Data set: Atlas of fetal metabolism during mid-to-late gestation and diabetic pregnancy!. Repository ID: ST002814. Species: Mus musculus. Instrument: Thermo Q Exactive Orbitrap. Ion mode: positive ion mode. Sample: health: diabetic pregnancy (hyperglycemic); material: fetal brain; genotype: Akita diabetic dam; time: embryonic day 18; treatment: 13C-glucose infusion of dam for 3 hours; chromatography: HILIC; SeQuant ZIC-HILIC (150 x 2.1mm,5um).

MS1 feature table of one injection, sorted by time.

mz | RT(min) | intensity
160.9011 | 16.16 | 4.5e3
212.0146 | 16.21 | 4.6e4
256.0584 | 16.21 | 3.3e4
218.9483 | 16.21 | 2.6e4
136.9497 | 16.21 | 2.1e4
340.0404 | 16.21 | 1.1e4
161.9986 | 16.21 | 8.8e3
306.9277 | 16.21 | 8.6e3
298.9212 | 16.21 | 7.7e3
524.8563 | 16.21 | 7.4e3
178.9684 | 16.21 | 6.2e3
253.1795 | 16.21 | 5.0e3
186.9438 | 16.27 | 1.3e5
202.9214 | 16.27 | 1.1e5
164.9299 | 16.27 | 4.2e4
186.9117 | 16.27 | 2.0e4
228.9506 | 16.27 | 1.8e4
296.0508 | 16.27 | 1.6e4
262.9376 | 16.27 | 1.1e4
166.9747 | 16.27 | 1.1e4
264.9331 | 16.27 | 8.7e3
204.9223 | 16.27 | 7.3e3
528.8284 | 16.27 | 7.1e3
188.0270 | 16.27 | 5.9e3
608.8381 | 16.27 | 4.3e3
331.0013 | 16.27 | 4.2e3
226.9360 | 16.32 | 1.0e5
292.9075 | 16.32 | 7.1e4
268.8927 | 16.32 | 6.2e4
140.9713 | 16.32 | 5.4e4
308.8851 | 16.32 | 3.2e4
180.9637 | 16.32 | 2.7e4
250.9326 | 16.32 | 2.4e4
226.9039 | 16.32 | 1.9e4
184.9611 | 16.32 | 1.3e4
362.0222 | 16.32 | 1.1e4
120.0237 | 16.32 | 9.7e3
159.9955 | 16.32 | 9.2e3
328.9093 | 16.32 | 9.1e3
402.0148 | 16.32 | 9.0e3
284.9194 | 16.32 | 8.6e3
280.9108 | 16.32 | 7.3e3
352.8750 | 16.32 | 6.8e3
462.1451 | 16.32 | 4.7e3
358.8791 | 16.38 | 4.8e4
212.0110 | 16.38 | 4.3e4
484.8943 | 16.38 | 4.3e4
206.9431 | 16.38 | 3.8e4
398.8717 | 16.38 | 3.5e4
464.8434 | 16.38 | 3.4e4
530.8132 | 16.38 | 2.4e4
374.8562 | 16.38 | 2.2e4
312.9065 | 16.38 | 2.2e4
356.8964 | 16.38 | 1.8e4
414.8488 | 16.38 | 1.5e4
266.8963 | 16.38 | 1.1e4
405.1987 | 16.38 | 1.1e4
546.7904 | 16.38 | 1.0e4
480.8188 | 16.38 | 8.6e3
140.9970 | 16.38 | 6.9e3
153.0908 | 16.38 | 5.3e3
136.0756 | 16.38 | 5.1e3
190.1437 | 16.38 | 4.9e3
212.1753 | 16.44 | 5.1e4
136.0214 | 16.44 | 3.9e4
378.8785 | 16.44 | 1.7e4
570.8082 | 16.44 | 1.4e4
636.7789 | 16.44 | 1.3e4
444.8504 | 16.44 | 1.2e4
286.9277 | 16.44 | 1.1e4
168.0436 | 16.44 | 6.9e3
550.8110 | 16.44 | 5.4e3
151.0865 | 16.44 | 5.2e3
117.1388 | 16.44 | 5.1e3
128.9922 | 16.49 | 1.9e4
696.8183 | 16.49 | 1.5e4
928.7565 | 16.49 | 8.4e3
440.8757 | 16.49 | 7.1e3
234.1804 | 16.49 | 4.9e3
447.3458 | 16.49 | 4.8e3
380.8994 | 16.55 | 1.8e5
526.8820 | 16.55 | 1.5e5
340.8811 | 16.55 | 1.4e5
402.8815 | 16.55 | 1.1e5
632.8460 | 16.55 | 1.1e5
716.8281 | 16.55 | 1.1e5
548.8640 | 16.55 | 1.0e5
486.8637 | 16.55 | 9.6e4
800.8104 | 16.55 | 8.2e4
424.8635 | 16.55 | 7.6e4
464.8817 | 16.55 | 7.4e4
380.8737 | 16.55 | 7.2e4
570.8457 | 16.55 | 6.6e4
884.7927 | 16.55 | 6.5e4
610.8640 | 16.55 | 6.4e4
446.8453 | 16.55 | 6.2e4
694.8460 | 16.55 | 5.9e4
654.8278 | 16.55 | 5.8e4
674.8370 | 16.55 | 4.6e4
663.8461 | 16.55 | 3.9e4
442.8997 | 16.55 | 3.9e4
738.8098 | 16.55 | 3.9e4
758.8190 | 16.55 | 3.8e4
778.8284 | 16.55 | 3.8e4
676.8098 | 16.55 | 3.7e4
968.7751 | 16.55 | 3.6e4
621.8552 | 16.55 | 3.4e4
705.8370 | 16.55 | 3.3e4
747.8283 | 16.55 | 3.2e4
842.8015 | 16.55 | 3.2e4
590.8545 | 16.55 | 3.2e4
508.8457 | 16.55 | 3.0e4
592.8275 | 16.55 | 2.9e4
822.7920 | 16.55 | 2.7e4
685.8279 | 16.55 | 2.7e4
601.8455 | 16.55 | 2.6e4
727.8185 | 16.55 | 2.6e4
769.8094 | 16.55 | 2.6e4
906.7743 | 16.55 | 2.6e4
643.8368 | 16.55 | 2.5e4
926.7843 | 16.55 | 2.5e4
208.9382 | 16.55 | 2.4e4
698.7924 | 16.55 | 2.3e4
789.8192 | 16.55 | 2.3e4
614.8111 | 16.55 | 2.3e4
486.8379 | 16.55 | 2.2e4
811.8015 | 16.55 | 2.2e4
853.7918 | 16.55 | 2.1e4
552.8097 | 16.55 | 2.1e4
530.8291 | 16.55 | 1.9e4
579.8639 | 16.55 | 1.9e4
946.7943 | 16.55 | 1.7e4
862.8115 | 16.55 | 1.7e4
873.8024 | 16.55 | 1.6e4
559.8548 | 16.55 | 1.5e4
831.8109 | 16.55 | 1.4e4
937.7745 | 16.55 | 1.4e4
979.7653 | 16.55 | 1.4e4
636.7926 | 16.55 | 1.4e4
760.7913 | 16.55 | 1.3e4
990.7563 | 16.55 | 1.3e4
358.8918 | 16.55 | 1.3e4
780.8001 | 16.55 | 1.3e4
782.7751 | 16.55 | 1.2e4
612.8359 | 16.55 | 1.2e4
864.7828 | 16.55 | 1.1e4
706.3382 | 16.55 | 7.5e3
804.7548 | 16.55 | 7.4e3
196.1176 | 16.55 | 5.1e3
358.9175 | 16.61 | 1.1e5
252.9278 | 16.61 | 5.8e4
128.9371 | 16.61 | 2.8e4
142.0054 | 16.61 | 2.8e4
808.7965 | 16.61 | 1.8e4
713.8232 | 16.61 | 1.7e4
212.0330 | 16.61 | 1.6e4
895.7831 | 16.61 | 1.6e4
735.8052 | 16.61 | 1.4e4
861.7793 | 16.61 | 1.3e4
777.7962 | 16.61 | 1.3e4
168.9220 | 16.61 | 1.3e4
216.0661 | 16.61 | 1.2e4
903.7705 | 16.61 | 1.1e4
168.9382 | 16.61 | 9.5e3
976.7627 | 16.61 | 9.4e3
203.2228 | 16.61 | 6.3e3
658.7732 | 16.61 | 6.2e3
106.9718 | 16.67 | 2.1e5
274.9354 | 16.67 | 1.7e5
212.9354 | 16.67 | 6.1e4
105.0426 | 16.67 | 2.7e4
724.8147 | 16.67 | 2.4e4
147.9978 | 16.67 | 2.0e4
682.8234 | 16.67 | 2.0e4
671.8323 | 16.67 | 1.9e4
850.7880 | 16.67 | 1.9e4
766.8057 | 16.67 | 1.8e4
640.8320 | 16.67 | 1.8e4
892.7790 | 16.67 | 1.7e4
693.8146 | 16.67 | 1.5e4
629.8418 | 16.67 | 1.4e4
819.7874 | 16.67 | 1.4e4
651.8235 | 16.67 | 1.1e4
934.7710 | 16.67 | 1.1e4
257.1490 | 16.67 | 1.0e4
165.0118 | 16.67 | 8.1e3
72.0814 | 16.67 | 6.7e3
732.8017 | 16.72 | 4.2e4
564.8377 | 16.72 | 4.0e4
648.8201 | 16.72 | 3.9e4
816.7839 | 16.72 | 3.6e4
502.8375 | 16.72 | 2.8e4
396.8475 | 16.72 | 2.8e4
626.8381 | 16.72 | 2.6e4
900.7669 | 16.72 | 2.6e4
670.8017 | 16.72 | 2.5e4
586.8191 | 16.72 | 2.3e4
462.8191 | 16.72 | 2.3e4
710.8194 | 16.72 | 2.1e4
440.8377 | 16.72 | 2.0e4
692.7835 | 16.72 | 1.6e4
608.7988 | 16.72 | 1.0e4
794.8021 | 16.72 | 1.0e4
104.0085 | 16.72 | 7.8e3
143.9846 | 16.72 | 7.6e3
250.8911 | 16.78 | 2.2e5
312.8912 | 16.78 | 1.3e5
290.8834 | 16.78 | 9.8e4
334.8730 | 16.78 | 9.4e4
396.8734 | 16.78 | 6.5e4
542.8558 | 16.78 | 6.0e4
356.8548 | 16.78 | 4.8e4
186.9177 | 16.78 | 4.2e4
374.8915 | 16.78 | 3.9e4
144.9088 | 16.78 | 3.1e4
418.8555 | 16.78 | 2.9e4
268.9016 | 16.78 | 2.7e4
480.8556 | 16.78 | 2.7e4
458.8735 | 16.78 | 1.9e4
84.9117 | 16.78 | 1.7e4
144.9204 | 16.78 | 1.6e4
224.9119 | 16.78 | 1.5e4
252.8893 | 16.78 | 1.5e4
86.9090 | 16.78 | 7.7e3
118.0727 | 16.78 | 7.3e3
306.8573 | 16.84 | 7.5e4
350.8469 | 16.84 | 7.3e4
228.9093 | 16.84 | 6.7e4
290.9094 | 16.84 | 6.5e4
558.8296 | 16.84 | 5.6e4
412.8472 | 16.84 | 5.3e4
372.8288 | 16.84 | 3.6e4
474.8474 | 16.84 | 2.1e4
272.0323 | 16.84 | 1.8e4
228.0062 | 16.84 | 1.2e4
222.9167 | 16.84 | 9.7e3
266.8649 | 16.90 | 2.1e5
328.8651 | 16.90 | 1.1e5
202.8916 | 16.90 | 8.8e4
306.8832 | 16.90 | 8.4e4
244.8831 | 16.90 | 7.1e4
366.8209 | 16.90 | 5.6e4
322.8313 | 16.90 | 5.1e4
428.8212 | 16.90 | 5.1e4
574.8037 | 16.90 | 4.6e4
612.7594 | 16.90 | 3.4e4
712.7148 | 16.90 | 3.2e4
268.8629 | 16.90 | 3.0e4
390.8654 | 16.90 | 3.0e4
144.9458 | 16.90 | 2.8e4
144.8818 | 16.90 | 2.5e4
490.8211 | 16.90 | 2.3e4
528.7770 | 16.90 | 2.1e4
144.9071 | 16.90 | 1.8e4
282.8389 | 16.95 | 2.3e5
122.9455 | 16.95 | 2.1e5
344.8390 | 16.95 | 1.2e5
80.9543 | 16.95 | 6.8e4
590.7776 | 16.95 | 5.4e4
284.8370 | 16.95 | 4.7e4
406.8394 | 16.95 | 4.2e4
628.7333 | 16.95 | 3.8e4
506.7954 | 16.95 | 3.7e4
728.6889 | 16.95 | 3.0e4
346.8369 | 16.95 | 2.5e4
690.7327 | 16.95 | 2.1e4
124.9436 | 16.95 | 1.7e4
790.6891 | 16.95 | 1.5e4
592.7759 | 16.95 | 1.5e4
404.7767 | 16.95 | 1.3e4
78.9640 | 16.95 | 1.2e4
78.9376 | 16.95 | 1.1e4
160.8738 | 16.95 | 1.0e4
78.9485 | 16.95 | 8.8e3
200.9348 | 16.95 | 8.7e3
322.8572 | 17.01 | 2.0e5
218.8655 | 17.01 | 1.2e5
606.7514 | 17.01 | 6.9e4
444.7951 | 17.01 | 6.6e4
382.7949 | 17.01 | 5.8e4
644.7072 | 17.01 | 4.6e4
324.8550 | 17.01 | 4.6e4
176.8474 | 17.01 | 3.9e4
338.8051 | 17.01 | 3.8e4
544.7512 | 17.01 | 3.6e4
176.8658 | 17.01 | 2.9e4
706.7070 | 17.01 | 2.8e4
222.9014 | 17.01 | 2.3e4
164.8974 | 17.01 | 2.0e4
446.7930 | 17.01 | 2.0e4
746.6621 | 17.01 | 1.9e4
828.6456 | 17.01 | 1.8e4
384.7926 | 17.01 | 1.6e4
928.6012 | 17.01 | 1.4e4
808.6614 | 17.01 | 1.4e4
582.7066 | 17.01 | 1.3e4
930.6005 | 17.01 | 1.3e4
508.7935 | 17.01 | 1.2e4
482.7513 | 17.01 | 1.2e4
626.7253 | 17.01 | 1.2e4
766.6437 | 17.01 | 1.1e4
726.6832 | 17.01 | 1.1e4
866.5979 | 17.01 | 9.1e3
764.6363 | 17.01 | 7.3e3
906.6189 | 17.01 | 7.2e3
350.0064 | 17.01 | 7.1e3
360.8129 | 17.06 | 1.9e5
238.8751 | 17.06 | 1.9e5
79.9902 | 17.06 | 1.0e5
288.0061 | 17.06 | 9.0e4
460.7689 | 17.06 | 8.8e4
243.9801 | 17.06 | 8.4e4
422.8132 | 17.06 | 8.0e4
234.8394 | 17.06 | 7.9e4
522.7695 | 17.06 | 7.1e4
398.7690 | 17.06 | 6.0e4
198.9225 | 17.06 | 5.7e4
660.6811 | 17.06 | 5.6e4
94.9542 | 17.06 | 5.1e4
362.8108 | 17.06 | 4.9e4
160.9549 | 17.06 | 4.5e4
137.9801 | 17.06 | 4.3e4
240.8732 | 17.06 | 4.2e4
354.7789 | 17.06 | 3.9e4
160.8800 | 17.06 | 3.7e4
722.6810 | 17.06 | 3.6e4
232.0399 | 17.06 | 3.6e4
462.7668 | 17.06 | 3.5e4
744.6629 | 17.06 | 3.5e4
94.9401 | 17.06 | 3.4e4
560.7251 | 17.06 | 3.2e4
153.9575 | 17.06 | 2.6e4
424.8110 | 17.06 | 2.3e4
608.7496 | 17.06 | 2.2e4
98.9262 | 17.06 | 2.0e4
806.6636 | 17.06 | 1.8e4
94.9262 | 17.06 | 1.8e4
421.1724 | 17.06 | 1.7e4
356.7768 | 17.06 | 1.5e4
946.5740 | 17.06 | 1.5e4
280.8272 | 17.06 | 1.4e4
351.0982 | 17.06 | 1.4e4
824.6369 | 17.06 | 1.3e4
178.9368 | 17.06 | 1.3e4
178.8474 | 17.06 | 1.3e4
420.7510 | 17.06 | 1.2e4
302.8089 | 17.06 | 1.2e4
634.7153 | 17.06 | 1.1e4
81.9883 | 17.06 | 1.1e4
752.6478 | 17.06 | 1.1e4
611.7021 | 17.06 | 1.1e4
198.8982 | 17.06 | 1.1e4
340.8033 | 17.06 | 1.1e4
112.9314 | 17.06 | 1.0e4
711.6574 | 17.06 | 1.0e4
342.8271 | 17.06 | 1.0e4
633.7160 | 17.06 | 9.7e3
703.6703 | 17.06 | 9.6e3
784.6148 | 17.06 | 9.2e3
200.9208 | 17.06 | 9.0e3
922.5924 | 17.06 | 8.4e3
376.7869 | 17.12 | 2.0e5
314.7865 | 17.12 | 1.7e5
438.7871 | 17.12 | 1.2e5
622.7253 | 17.12 | 9.3e4
180.8711 | 17.12 | 8.5e4
476.7430 | 17.12 | 8.2e4
378.7848 | 17.12 | 7.3e4
638.6991 | 17.12 | 6.8e4
176.8123 | 17.12 | 6.1e4
538.7433 | 17.12 | 5.9e4
176.8502 | 17.12 | 5.8e4
316.7846 | 17.12 | 5.7e4
277.0942 | 17.12 | 5.5e4
94.9052 | 17.12 | 4.8e4
176.8672 | 17.12 | 4.1e4
440.7850 | 17.12 | 4.1e4
94.9200 | 17.12 | 4.0e4
414.7430 | 17.12 | 3.8e4
640.6975 | 17.12 | 3.7e4
478.7410 | 17.12 | 3.6e4
760.6369 | 17.12 | 3.4e4
540.7410 | 17.12 | 3.2e4
176.9393 | 17.12 | 2.9e4
822.6377 | 17.12 | 2.7e4
676.6547 | 17.12 | 2.7e4
576.6990 | 17.12 | 2.4e4
860.5941 | 17.12 | 2.4e4
370.7530 | 17.12 | 2.4e4
524.7674 | 17.12 | 2.4e4
738.6540 | 17.12 | 2.3e4
400.7673 | 17.12 | 2.0e4
844.6189 | 17.12 | 2.0e4
740.6535 | 17.12 | 2.0e4
862.5922 | 17.12 | 1.9e4
944.5759 | 17.12 | 1.9e4
838.6101 | 17.12 | 1.7e4
678.6532 | 17.12 | 1.7e4
692.6806 | 17.12 | 1.6e4
724.6799 | 17.12 | 1.5e4
